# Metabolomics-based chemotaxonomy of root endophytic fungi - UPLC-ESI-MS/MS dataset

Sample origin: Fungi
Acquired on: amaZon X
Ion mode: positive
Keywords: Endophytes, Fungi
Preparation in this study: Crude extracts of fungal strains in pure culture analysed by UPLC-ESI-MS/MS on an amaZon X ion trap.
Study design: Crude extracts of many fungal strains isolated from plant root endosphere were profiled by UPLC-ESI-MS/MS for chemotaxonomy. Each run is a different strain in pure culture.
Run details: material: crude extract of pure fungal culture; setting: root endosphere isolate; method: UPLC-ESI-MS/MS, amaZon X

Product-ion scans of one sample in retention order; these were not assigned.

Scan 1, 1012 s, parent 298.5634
    242.147|100
    267.116|52
    266.053|43
    279.096|36
    281.116|34
    241.242|27
    256.209|24
    283.053|18
    210.022|15
    133.045|15

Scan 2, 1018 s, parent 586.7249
    530.320|100
    474.314|73
    531.309|30
    475.314|29
    476.288|7
    532.385|4
    530.841|3

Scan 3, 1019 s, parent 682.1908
    233.085|100
    367.223|53
    657.375|46
    299.114|43
    656.451|39
    519.312|38
    650.710|38
    670.134|37
    262.103|36
    679.368|36

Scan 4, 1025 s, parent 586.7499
    530.354|100
    474.302|61
    531.374|34
    475.321|27
    281.267|11
    569.229|8
    371.188|6
    532.282|6
    476.344|6
    372.184|6

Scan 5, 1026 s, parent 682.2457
    233.201|100
    663.451|95
    669.936|62
    425.302|61
    407.034|54
    574.747|54
    670.276|48
    670.758|47
    389.161|45
    426.192|42

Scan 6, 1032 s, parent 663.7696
    607.321|100
    551.287|96
    552.270|43
    495.277|29
    608.326|24
    496.242|19
    553.336|6
    543.364|5
    497.355|5
    647.295|4

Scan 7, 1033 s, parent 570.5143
    371.207|100
    553.327|68
    372.223|22
    554.346|18
    177.094|9
    552.354|9
    327.174|6
    309.092|5
    553.945|5
    265.140|5

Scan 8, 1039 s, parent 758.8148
    503.000|100
    429.033|89
    298.969|44
    414.997|39
    266.982|38
    430.003|35
    355.012|35
    268.932|27
    324.256|22
    504.013|21

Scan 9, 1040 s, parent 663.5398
    607.312|100
    551.326|85
    608.343|36
    552.293|31
    495.281|31
    496.246|19
    543.377|6
    607.659|5
    551.954|4
    553.080|3

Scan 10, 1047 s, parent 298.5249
    277.929|100
    279.011|75
    100.024|74
    280.898|59
    239.055|48
    241.241|47
    282.338|46
    175.162|45
    263.100|45
    268.303|37

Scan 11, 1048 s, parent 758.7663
    429.045|100
    502.986|69
    355.053|40
    414.978|38
    266.966|37
    298.967|32
    430.030|32
    324.040|22
    503.992|18
    325.093|18

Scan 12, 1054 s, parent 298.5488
    252.760|100
    281.105|50
    250.819|44
    111.146|39
    193.022|29
    279.146|24
    254.272|18
    161.116|17
    214.053|17
    269.303|14

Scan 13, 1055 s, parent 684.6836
    429.013|100
    430.029|36
    355.054|22
    431.000|12
    268.975|7
    356.027|7
    358.926|7
    359.994|5
    342.930|4
    359.669|3

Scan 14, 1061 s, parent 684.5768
    429.043|100
    355.030|24
    430.021|23
    356.022|11
    431.054|9
    358.926|8
    324.952|6
    359.417|6
    361.111|5
    269.922|4

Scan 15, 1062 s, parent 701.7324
    682.539|100
    233.094|47
    685.220|25
    689.438|24
    683.587|24
    309.201|21
    464.273|20
    271.054|18
    614.334|17
    291.135|17

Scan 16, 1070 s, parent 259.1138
    173.986|100
    233.820|27
    240.097|15
    235.814|9
    239.038|6
    168.084|5
    236.865|4
    230.174|4
    169.147|4
    212.866|3

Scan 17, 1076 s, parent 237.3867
    118.052|100
    195.028|21
    177.074|10
    149.971|7
    108.047|6
    177.843|4
    177.995|3

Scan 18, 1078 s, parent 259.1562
    173.974|100
    240.073|20
    235.775|20
    233.750|12
    230.281|10
    234.873|9
    243.821|7
    240.242|6
    218.991|5
    199.885|4

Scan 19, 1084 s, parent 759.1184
    429.055|100
    502.995|83
    266.974|36
    298.997|36
    415.059|34
    503.965|33
    355.047|26
    429.999|25
    268.958|20
    323.776|18

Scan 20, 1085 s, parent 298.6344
    185.986|100
    280.187|53
    273.766|47
    280.971|42
    187.011|40
    275.716|40
    279.162|36
    133.052|24
    281.154|20
    121.022|20

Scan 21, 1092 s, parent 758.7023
    429.037|100
    503.004|74
    299.010|48
    414.996|41
    267.000|39
    355.019|33
    324.101|30
    430.030|30
    268.990|27
    504.040|22

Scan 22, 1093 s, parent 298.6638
    185.957|100
    273.807|44
    280.155|34
    279.150|33
    219.022|22
    260.961|21
    288.195|17
    186.938|16
    195.093|16
    295.867|16

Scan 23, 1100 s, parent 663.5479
    543.346|100
    607.328|93
    551.300|75
    552.288|30
    608.301|26
    496.255|22
    544.296|21
    495.255|20
    647.348|11
    653.178|10

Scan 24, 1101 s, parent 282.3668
    247.234|100
    265.258|95
    241.789|29
    259.814|28
    177.193|26
    149.080|22
    163.097|20
    135.157|19
    134.043|18
    280.833|17

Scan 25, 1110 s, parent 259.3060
    235.796|100
    173.954|70
    241.780|14
    216.979|13
    243.813|12
    239.762|12
    240.020|10
    230.817|9
    236.885|7
    241.024|6

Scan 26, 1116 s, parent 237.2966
    118.059|100
    195.041|20
    150.002|11
    177.021|6
    108.043|5
    218.983|4
    216.959|3

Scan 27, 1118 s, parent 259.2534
    173.988|100
    235.787|74
    241.798|29
    236.827|22
    240.051|15
    240.948|13
    214.020|12
    248.291|12
    231.800|10
    242.803|10

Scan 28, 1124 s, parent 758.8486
    429.028|100
    502.990|66
    298.975|65
    266.989|46
    355.089|34
    415.000|34
    430.001|27
    282.945|21
    324.223|21
    300.975|21

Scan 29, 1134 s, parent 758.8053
    429.023|100
    503.015|62
    414.976|53
    266.949|47
    355.018|44
    298.968|38
    429.996|33
    324.057|30
    268.957|28
    503.989|22

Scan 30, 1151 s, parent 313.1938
    293.085|100
    257.208|75
    111.024|68
    156.990|67
    219.202|63
    297.209|55
    159.147|52
    170.178|47
    121.020|43
    237.252|42

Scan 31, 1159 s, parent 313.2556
    257.145|100
    137.087|53
    309.053|52
    143.116|50
    297.164|45
    191.084|43
    239.178|41
    297.773|41
    254.031|38
    236.995|37

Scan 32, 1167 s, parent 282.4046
    247.206|100
    265.166|82
    226.013|48
    248.168|29
    263.158|24
    163.206|22
    241.929|20
    121.145|20
    177.161|19
    149.081|17
